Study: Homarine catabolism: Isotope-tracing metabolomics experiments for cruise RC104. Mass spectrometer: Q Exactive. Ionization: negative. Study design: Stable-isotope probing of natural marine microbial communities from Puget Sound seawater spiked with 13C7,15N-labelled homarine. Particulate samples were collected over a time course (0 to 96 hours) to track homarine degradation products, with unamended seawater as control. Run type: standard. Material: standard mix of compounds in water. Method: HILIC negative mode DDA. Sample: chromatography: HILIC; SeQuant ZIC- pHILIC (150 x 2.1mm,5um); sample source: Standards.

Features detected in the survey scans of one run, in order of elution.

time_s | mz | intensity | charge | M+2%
1201 | 165.018 | 1.1e4 | - | -
1202 | 141.000 | 6.6e4 | - | -
1202 | 94.003 | 5.1e4 | - | -
1202 | 198.078 | 4.8e4 | - | -
1202 | 117.019 | 3.6e4 | - | -
1202 | 176.046 | 3.0e4 | - | -
1202 | 212.133 | 2.7e4 | - | -
1202 | 177.041 | 2.6e4 | - | -
1202 | 149.035 | 2.4e4 | - | -
1202 | 210.078 | 2.3e4 | - | -
1202 | 172.051 | 2.2e4 | - | -
1202 | 112.998 | 1.8e4 | - | -
1202 | 84.044 | 1.8e4 | - | -
1202 | 143.035 | 1.8e4 | - | -
1202 | 61.026 | 1.6e4 | - | -
1202 | 165.041 | 1.4e4 | - | -
1202 | 127.014 | 1.4e4 | - | -
1202 | 132.039 | 1.3e4 | - | -
1202 | 107.060 | 1.2e4 | - | -
1202 | 239.105 | 1.2e4 | - | -
1202 | 220.916 | 1.1e4 | - | -
1203 | 146.035 | 5.8e4 | - | -
1203 | 108.055 | 5.0e4 | - | -
1203 | 137.071 | 1.7e4 | - | -
1203 | 82.048 | 1.6e4 | - | -
1203 | 135.038 | 1.5e4 | - | -
1203 | 106.033 | 1.2e4 | - | -
1205 | 211.281 | 4.3e4 | - | -
1205 | 212.873 | 4.1e4 | - | -
1205 | 122.966 | 3.5e4 | - | -
1205 | 146.097 | 1.8e4 | - | -
1205 | 190.951 | 1.6e4 | - | -
1205 | 92.974 | 1.3e4 | - | -
1205 | 245.914 | 1.2e4 | - | -
1205 | 237.124 | 1.2e4 | - | -
1206 | 173.977 | 2.9e4 | - | -
1207 | 226.951 | 1.9e4 | - | -
1207 | 93.028 | 1.5e4 | - | -
1207 | 230.967 | 1.4e4 | - | -
1207 | 256.911 | 1.3e4 | - | -
1209 | 87.007 | 2.4e4 | - | -
1209 | 265.910 | 1.6e4 | - | -
1209 | 61.002 | 1.5e4 | - | -
1209 | 276.946 | 1.1e4 | - | -
1210 | 211.073 | 1.8e4 | - | -
1210 | 246.099 | 1.4e4 | - | -
1211 | 121.028 | 3.4e4 | - | -
1211 | 134.046 | 2.0e4 | - | -
1211 | 156.939 | 1.9e4 | - | -
1211 | 192.077 | 1.6e4 | - | -
1211 | 298.903 | 1.2e4 | - | -
1213 | 61.998 | 2.7e4 | - | -
1213 | 135.982 | 1.3e4 | - | -
1214 | 270.941 | 1.2e4 | - | -
1215 | 166.957 | 2.0e4 | - | -
1215 | 203.057 | 1.8e4 | - | -
1215 | 108.032 | 1.3e4 | - | -
1215 | 103.039 | 1.1e4 | - | -
1217 | 76.987 | 7.0e4 | - | -
1217 | 69.008 | 6.0e4 | - | -
1217 | 104.024 | 5.2e4 | - | -
1217 | 120.019 | 5.1e4 | - | -
1217 | 160.062 | 4.1e4 | - | -
1217 | 191.057 | 4.0e4 | - | -
1217 | 193.072 | 3.9e4 | - | -
1217 | 76.003 | 3.9e4 | - | -
1217 | 84.027 | 3.5e4 | - | -
1217 | 95.060 | 3.4e4 | - | -
1217 | 188.057 | 3.2e4 | - | -
1217 | 176.057 | 2.5e4 | - | -
1217 | 97.003 | 2.4e4 | - | -
1217 | 207.088 | 2.4e4 | - | -
1217 | 156.041 | 2.2e4 | - | -
1217 | 125.071 | 2.2e4 | - | -
1217 | 199.062 | 2.0e4 | - | -
1217 | 218.068 | 2.0e4 | - | -
1217 | 167.057 | 2.0e4 | - | -
1217 | 85.003 | 1.7e4 | - | -
1217 | 136.014 | 1.7e4 | - | -
1217 | 121.059 | 1.7e4 | - | -
1217 | 243.100 | 1.6e4 | - | -
1217 | 84.044 | 1.6e4 | - | -
1217 | 126.019 | 1.5e4 | - | -
1217 | 124.014 | 1.2e4 | - | -
1217 | 88.003 | 1.2e4 | - | -
1218 | 61.115 | 6.0e4 | - | -
1218 | 151.050 | 3.9e4 | - | -
1218 | 135.067 | 3.8e4 | - | -
1218 | 61.036 | 3.6e4 | - | -
1218 | 165.077 | 3.2e4 | - | -
1218 | 212.950 | 2.6e4 | - | -
1218 | 155.045 | 2.0e4 | - | -
1218 | 106.047 | 1.4e4 | - | -
1218 | 244.903 | 1.1e4 | - | -
1218 | 212.362 | 1.1e4 | - | -
1219 | 135.030 | 6.1e4 | - | -
1219 | 137.046 | 4.2e4 | - | -
1219 | 178.061 | 4.1e4 | - | -
1219 | 158.046 | 3.9e4 | - | -
1219 | 212.237 | 2.2e4 | - | -
1219 | 232.084 | 2.1e4 | - | -
1219 | 164.065 | 1.8e4 | - | -
1219 | 61.026 | 1.7e4 | - | -
1219 | 109.003 | 1.6e4 | - | -
1219 | 160.070 | 1.4e4 | - | -
1219 | 83.032 | 1.3e4 | - | -
1219 | 164.057 | 1.2e4 | - | -
1219 | 124.039 | 1.1e4 | - | -
1219 | 211.073 | 1.1e4 | - | -
1219 | 102.018 | 1.1e4 | - | -
1221 | 93.045 | 1.9e4 | - | -
1221 | 143.035 | 1.6e4 | - | -
1221 | 117.091 | 1.2e4 | - | -
1222 | 132.019 | 2.8e4 | - | -
1222 | 112.003 | 1.3e4 | - | -
1223 | 157.011 | 1.3e4 | - | -
1223 | 252.943 | 1.2e4 | - | -
1225 | 141.000 | 6.4e4 | - | -
1225 | 61.998 | 2.9e4 | - | -
1225 | 94.986 | 1.3e4 | - | -
1225 | 62.993 | 1.1e4 | - | -
1226 | 250.948 | 2.5e4 | - | -
1226 | 211.912 | 1.8e4 | - | -
1226 | 96.044 | 1.7e4 | - | -
1226 | 212.123 | 1.7e4 | - | -
1227 | 211.281 | 4.5e4 | - | -
1227 | 121.028 | 3.0e4 | - | -
1227 | 160.964 | 2.1e4 | - | -
1227 | 62.999 | 1.5e4 | - | -
1227 | 228.940 | 1.3e4 | - | -
1229 | 87.044 | 6.3e4 | - | -
1229 | 157.011 | 1.4e4 | - | -
1230 | 212.017 | 3.3e4 | - | -
1230 | 171.138 | 1.9e4 | - | -
1230 | 240.937 | 1.8e4 | - | -
1230 | 61.010 | 1.4e4 | - | -
1230 | 61.020 | 1.2e4 | - | -
1231 | 155.999 | 1.2e4 | - | -
1231 | 230.967 | 1.1e4 | - | -
1233 | 61.115 | 2.3e4 | - | -
1233 | 220.916 | 1.8e4 | - | -
1233 | 221.154 | 1.3e4 | - | -
1234 | 165.041 | 1.9e4 | - | -
1234 | 284.268 | 1.8e4 | - | -
1234 | 199.170 | 1.3e4 | - | -
1234 | 112.003 | 1.3e4 | - | -
1234 | 272.949 | 1.2e4 | - | -
1235 | 61.017 | 6.5e4 | - | -
1235 | 190.073 | 5.3e4 | - | -
1235 | 169.051 | 2.0e4 | - | -
1235 | 139.061 | 1.8e4 | - | -
1235 | 93.027 | 1.6e4 | - | -
1235 | 189.041 | 1.6e4 | - | -
1235 | 61.002 | 1.6e4 | - | -
1235 | 92.013 | 1.5e4 | - | -
1235 | 163.070 | 1.4e4 | - | -
1235 | 170.046 | 1.2e4 | - | -
1235 | 218.104 | 1.2e4 | - | -
1235 | 152.082 | 1.1e4 | - | -
1237 | 332.904 | 1.4e4 | - | -
1239 | 109.076 | 1.3e4 | - | -
1239 | 181.072 | 1.2e4 | - | -
1239 | 182.955 | 1.1e4 | - | -
1240 | 148.062 | 2.0e4 | - | -
1240 | 137.071 | 1.7e4 | - | -
1240 | 106.048 | 1.7e4 | - | -
1240 | 274.922 | 1.6e4 | - | -
1240 | 146.046 | 1.4e4 | - | -
1240 | 136.014 | 1.3e4 | - | -
1240 | 147.019 | 1.3e4 | - | -
1240 | 222.911 | 1.2e4 | - | -
1241 | 141.000 | 5.4e4 | - | -
1241 | 230.967 | 1.5e4 | - | -
1241 | 151.070 | 1.2e4 | - | -
1243 | 76.987 | 5.1e4 | - | -
1243 | 204.088 | 2.4e4 | - | -
1243 | 123.030 | 2.1e4 | - | -
1243 | 192.077 | 2.0e4 | - | -
1243 | 109.003 | 1.8e4 | - | -
1243 | 124.014 | 1.7e4 | - | -
1243 | 188.093 | 1.6e4 | - | -
1243 | 167.057 | 1.6e4 | - | -
1243 | 194.964 | 1.5e4 | - | -
1243 | 235.121 | 1.5e4 | - | -
1243 | 85.003 | 1.5e4 | - | -
1243 | 121.003 | 1.4e4 | - | -
1243 | 123.066 | 1.3e4 | - | -
1243 | 229.084 | 1.2e4 | - | -
1243 | 224.918 | 1.2e4 | - | -
1243 | 242.104 | 1.1e4 | - | -
1244 | 191.093 | 2.6e4 | - | -
1244 | 228.940 | 1.2e4 | - | -
1244 | 215.093 | 1.1e4 | - | -
1246 | 141.000 | 5.9e4 | - | -
1246 | 338.896 | 1.6e4 | - | -
1246 | 71.013 | 1.3e4 | - | -
1247 | 232.924 | 1.8e4 | - | -
1247 | 252.943 | 1.7e4 | - | -
1247 | 244.084 | 1.3e4 | - | -
1247 | 143.070 | 1.1e4 | - | -
